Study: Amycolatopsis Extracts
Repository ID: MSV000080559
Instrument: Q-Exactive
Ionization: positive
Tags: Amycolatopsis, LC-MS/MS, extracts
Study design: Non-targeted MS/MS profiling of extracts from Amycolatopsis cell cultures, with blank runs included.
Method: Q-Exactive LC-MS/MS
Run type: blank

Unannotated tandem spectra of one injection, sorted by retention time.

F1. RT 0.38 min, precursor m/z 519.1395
≤ 10 %: 239.0950 283.0302 359.0276
10–50 %: 91.0575 149.0453 167.0556 281.0495 344.9764 415.0374
> 50 %: 299.0613

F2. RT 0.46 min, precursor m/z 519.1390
≤ 10 %: 225.0434 415.0394
10–50 %: 91.0574 149.0447 167.0556 281.0519 283.0310 344.9750 359.0280
> 50 %: 299.0609

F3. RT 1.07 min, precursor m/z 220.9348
≤ 10 %: 83.0854 109.1013 153.0905 175.1489 198.0011
10–50 %: 111.0806 121.0648 137.0963 161.0963 165.0911 174.9854 193.1591
> 50 %: 90.9768

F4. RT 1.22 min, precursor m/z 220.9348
≤ 10 %: 109.1013 121.0647 174.9850
10–50 %: 111.0804 137.0960 161.0958 165.0911 175.1483 193.1587
> 50 %: 90.9767

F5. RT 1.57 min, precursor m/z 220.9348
≤ 10 %: 111.0805 121.0652 137.0958 165.0904
10–50 %: 161.0962 174.9856 193.1588
> 50 %: 90.9767

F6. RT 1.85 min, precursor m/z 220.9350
≤ 10 %: 111.0808 137.0964 153.0912 193.1598 198.0018
10–50 %: 161.0964 174.9847
> 50 %: 90.9767

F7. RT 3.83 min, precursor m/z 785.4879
≤ 10 %: 112.0867 131.0812 150.8938 175.1192 207.0654 218.0817 403.2687 429.4378 497.3401 730.6591
10–50 %: 86.0600 515.3525
> 50 %: 785.4863

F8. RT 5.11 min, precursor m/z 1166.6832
≤ 10 %: 95.0855 383.2777 569.3086
10–50 %: 155.0106 313.2729 551.2950
> 50 %: 327.2894

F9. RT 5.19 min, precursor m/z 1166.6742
≤ 10 %: 95.0857 551.2968 569.3092
10–50 %: 155.0108 313.2741
> 50 %: 327.2893

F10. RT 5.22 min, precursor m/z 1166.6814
10–50 %: 155.0107 313.2725 551.2981 569.3117
> 50 %: 327.2894

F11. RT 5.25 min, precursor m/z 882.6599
≤ 10 %: 222.1856
10–50 %: 204.1749 882.6600
> 50 %: 302.1512

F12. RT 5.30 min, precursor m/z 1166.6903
≤ 10 %: 95.0856 98.9844 569.3088
10–50 %: 155.0105 313.2729 551.2989
> 50 %: 327.2894

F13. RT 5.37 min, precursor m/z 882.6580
≤ 10 %: 222.1855
10–50 %: 204.1748 882.6582
> 50 %: 302.1510

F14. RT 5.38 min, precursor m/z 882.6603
≤ 10 %: 222.1856
10–50 %: 204.1748 882.6593
> 50 %: 302.1511

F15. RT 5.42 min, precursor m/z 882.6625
≤ 10 %: 222.1856
10–50 %: 204.1749 882.6590
> 50 %: 302.1511

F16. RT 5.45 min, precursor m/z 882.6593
≤ 10 %: 222.1853
10–50 %: 204.1749 882.6590
> 50 %: 302.1511

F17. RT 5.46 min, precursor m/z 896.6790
≤ 10 %: 222.1856
10–50 %: 204.1749 896.6736
> 50 %: 302.1510

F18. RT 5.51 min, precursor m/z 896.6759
≤ 10 %: 222.1854
10–50 %: 204.1748 896.6754
> 50 %: 302.1510

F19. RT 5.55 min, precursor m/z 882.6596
≤ 10 %: 222.1854
10–50 %: 204.1748 882.6588
> 50 %: 302.1511

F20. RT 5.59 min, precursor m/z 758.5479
≤ 10 %: 127.0321 170.0144 170.0744 184.0736 186.1062 715.4898
10–50 %: 126.0247 230.0959
> 50 %: 185.0982 229.0882

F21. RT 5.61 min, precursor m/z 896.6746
≤ 10 %: 222.1855
10–50 %: 204.1748 896.6746
> 50 %: 302.1511

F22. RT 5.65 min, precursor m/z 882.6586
≤ 10 %: 222.1855
10–50 %: 204.1748 882.6584
> 50 %: 302.1510

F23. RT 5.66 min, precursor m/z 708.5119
≤ 10 %: 327.0775
10–50 %: 383.1406 567.4980 663.4537
> 50 %: 439.2032 495.2657 551.3283 607.3911

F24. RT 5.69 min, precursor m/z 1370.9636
10–50 %: 383.1406 439.2034 708.5145
> 50 %: 495.2657 551.3282 607.3909 663.4539

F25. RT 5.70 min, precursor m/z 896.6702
≤ 10 %: 222.1851
10–50 %: 204.1748 896.6730
> 50 %: 302.1509

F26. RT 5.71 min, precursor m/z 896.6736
≤ 10 %: 222.1859
10–50 %: 204.1749 896.6756
> 50 %: 302.1509

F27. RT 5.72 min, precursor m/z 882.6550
≤ 10 %: 222.1858 283.2631
10–50 %: 204.1748 882.6573
> 50 %: 302.1511

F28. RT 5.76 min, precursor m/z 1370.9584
≤ 10 %: 327.0772 384.1442 708.5104 709.5140
10–50 %: 383.1406 439.2031 440.2065 552.3317 607.3911 608.3943
> 50 %: 495.2656 496.2689 551.3283 663.4537 664.4571

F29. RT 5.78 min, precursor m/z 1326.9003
10–50 %: 327.0777 383.1407 384.1447 440.2068 551.3286 552.3317 607.3914 608.3953 663.4546 664.4565
> 50 %: 439.2033 495.2656 496.2693

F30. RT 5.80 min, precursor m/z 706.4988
≤ 10 %: 327.0783
10–50 %: 383.1408 551.3285 663.4543
> 50 %: 439.2035 495.2659 607.3915

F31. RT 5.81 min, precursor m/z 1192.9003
≤ 10 %: 165.0553 327.0786 384.1444
10–50 %: 259.1700 383.1415 440.2048 551.3284 552.3304 607.3919 608.3969 663.4532 664.4575
> 50 %: 439.2030 495.2660 496.2706

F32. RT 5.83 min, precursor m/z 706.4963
≤ 10 %: 327.0775
10–50 %: 383.1409 663.4537
> 50 %: 439.2032 495.2657 551.3284 607.3912

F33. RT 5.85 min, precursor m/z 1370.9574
≤ 10 %: 708.5112
10–50 %: 383.1407 439.2033
> 50 %: 495.2658 551.3284 607.3912 663.4540

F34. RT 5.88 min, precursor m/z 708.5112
≤ 10 %: 327.0776 328.0811 663.4547
10–50 %: 383.1408 384.1445 439.2035 440.2068 495.2657 551.3285 607.3914
> 50 %: 496.2693 552.3318 608.3949 664.4574

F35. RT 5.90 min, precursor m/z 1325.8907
≤ 10 %: 327.0780
10–50 %: 383.1409 551.3284 607.3913 663.4540
> 50 %: 439.2036 495.2659

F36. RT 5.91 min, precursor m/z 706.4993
≤ 10 %: 327.0774
10–50 %: 383.1409 607.3914 663.4539
> 50 %: 439.2035 495.2658 551.3287

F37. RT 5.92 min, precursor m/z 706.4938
≤ 10 %: 327.0783
10–50 %: 383.1409 551.3285 663.4542
> 50 %: 439.2035 495.2660 607.3915

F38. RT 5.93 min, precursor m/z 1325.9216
≤ 10 %: 327.0783
10–50 %: 383.1418 551.3280 663.4543
> 50 %: 439.2032 495.2661 607.3911

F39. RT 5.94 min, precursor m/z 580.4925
≤ 10 %: 85.1013 121.0284 135.0444 137.0595 139.0390 149.0959 153.0547 163.0390 183.0655 191.1067 415.3205 517.4616
10–50 %: 199.0601 433.3312 451.3414 507.4045
> 50 %: 181.0496

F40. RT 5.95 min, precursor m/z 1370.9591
≤ 10 %: 708.5134
10–50 %: 383.1405 439.2037
> 50 %: 495.2660 551.3286 607.3917 663.4542

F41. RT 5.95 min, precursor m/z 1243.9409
≤ 10 %: 383.1396
10–50 %: 439.2008 440.2059 552.3309 607.3908 608.3963 663.4528
> 50 %: 495.2661 496.2693 551.3283 664.4580

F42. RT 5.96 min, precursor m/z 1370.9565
10–50 %: 383.1399 439.2036 708.5155
> 50 %: 495.2659 551.3289 607.3914 663.4535

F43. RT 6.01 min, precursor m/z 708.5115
≤ 10 %: 327.0775
10–50 %: 383.1409 551.3285 607.3914 663.4540
> 50 %: 439.2034 495.2658

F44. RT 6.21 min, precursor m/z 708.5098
≤ 10 %: 81.0699 327.0780
10–50 %: 383.1406 439.2036
> 50 %: 495.2660 551.3286 607.3911 663.4538

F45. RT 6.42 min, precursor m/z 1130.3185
≤ 10 %: 175.1351 226.0441 287.0053 301.0612 341.0190 430.0905 431.0874 954.9945 1006.7219
10–50 %: 149.0449 221.0845 225.0430 240.0966 281.0490 285.0116 300.0603 344.9780 356.0718 357.0692 359.0287 360.0300 361.0255 429.0902
> 50 %: 91.0575 167.0552 239.0948 299.0614 355.0703

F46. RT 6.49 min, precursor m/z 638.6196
≤ 10 %: 95.0856 597.4142
> 50 %: 283.2629 311.2939

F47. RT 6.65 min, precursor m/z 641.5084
≤ 10 %: 81.0701 115.0867 351.3008 369.3075 511.3763 529.3851
10–50 %: 527.3704 585.4493
> 50 %: 641.5104

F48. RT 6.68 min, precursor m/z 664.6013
≤ 10 %: 181.0490 191.1069 219.1022 280.2635 461.3993
10–50 %: 133.0860 177.1121 283.1747 293.1738 309.2783 489.3948 496.2696 507.4046 563.4678
> 50 %: 89.0598 209.1173 237.1122 311.2933

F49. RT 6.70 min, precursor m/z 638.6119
> 50 %: 283.2627 311.2940 638.6151

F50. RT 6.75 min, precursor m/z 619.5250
≤ 10 %: 149.0963 181.0502 219.1012 237.0900 283.2634
10–50 %: 153.0545 191.1065 284.2666 293.1736 489.3943 563.4685
> 50 %: 209.1175 237.1124 619.5265

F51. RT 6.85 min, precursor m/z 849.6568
≤ 10 %: 95.0851 109.1019 220.1685 319.6839 332.8701 428.4445 581.4988 582.6732 785.6573 835.0712
10–50 %: 299.1646 593.4198
> 50 %: 849.6606
